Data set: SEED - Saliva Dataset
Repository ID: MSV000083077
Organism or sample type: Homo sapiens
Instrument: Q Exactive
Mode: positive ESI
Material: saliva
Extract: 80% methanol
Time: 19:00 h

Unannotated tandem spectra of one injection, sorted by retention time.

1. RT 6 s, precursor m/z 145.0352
(84.9598,999),(122.0192,748)
(102.9703,259),(120.9808,139)
(99.0441,68),(121.9661,63)
(97.0077,52),(56.9653,47)
(85.9632,26)

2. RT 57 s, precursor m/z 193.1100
(87.0441,999),(135.0443,90)
(59.0496,34),(58.0656,33)
(128.1072,31),(188.9241,28)

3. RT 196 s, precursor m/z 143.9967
(84.9598,999),(79.0180,695)
(88.0232,468),(122.0192,453)
(102.9703,256),(120.9808,132)
(56.9653,125),(120.0236,90)
(70.0129,73),(97.0076,53)
(121.9660,52),(134.0124,39)
(97.0283,31),(138.9913,26)

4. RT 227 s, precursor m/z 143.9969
(79.0181,999),(84.9599,826)
(88.0233,678),(122.0193,370)
(102.9703,232),(56.9653,175)
(120.9809,134),(70.0129,120)
(121.9662,82),(120.0236,73)
(97.0284,45),(134.0126,43)
(97.0077,43),(116.0020,24)

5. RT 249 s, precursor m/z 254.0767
(254.0771,999),(133.0649,800)
(231.0612,410),(236.0664,93)
(122.0198,51)

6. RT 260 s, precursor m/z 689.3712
(689.3708,999),(89.0598,129)
(70.0655,111),(381.2023,65)
(408.1940,60),(84.9040,46)
(83.0870,45)

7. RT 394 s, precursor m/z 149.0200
(149.0235,999),(105.0337,372)
(67.9351,246),(126.9722,220)
(121.0284,210),(140.9513,143)
(144.9830,141),(122.0194,71)
(123.9646,46),(95.0309,45)
(86.0067,42),(86.0259,38)
(111.0429,31),(134.8936,31)

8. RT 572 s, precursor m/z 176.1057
(134.0714,999),(135.0912,578)
(93.0448,537),(82.0527,532)
(147.8269,514),(136.0871,504)
(135.0792,433)

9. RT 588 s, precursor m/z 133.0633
(89.0021,999),(98.0072,956)
(133.0635,392),(86.0965,236)
(117.9596,170),(99.0056,142)
(90.0009,94),(88.0044,84)
(65.0264,57),(101.0114,47)
(93.9946,36)

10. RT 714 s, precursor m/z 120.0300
(113.9636,999),(88.0043,445)
(97.0096,426),(85.0069,301)
(72.9373,274),(117.9594,253)
(89.0020,211),(98.0072,198)
(115.9641,124),(67.9353,110)
(90.9477,108),(78.9307,100)
(89.9638,79),(97.0154,69)

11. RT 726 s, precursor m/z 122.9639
(79.0180,999),(88.0231,382)
(56.9652,324),(70.0128,172)

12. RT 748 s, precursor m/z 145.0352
(84.9598,999),(122.0192,658)
(121.9661,493),(102.9702,269)
(120.9809,144),(62.9294,88)
(99.0441,85),(118.9673,68)
(97.0077,63),(116.9720,58)
(103.9557,53),(56.9653,48)
(126.9722,33),(127.0394,22)
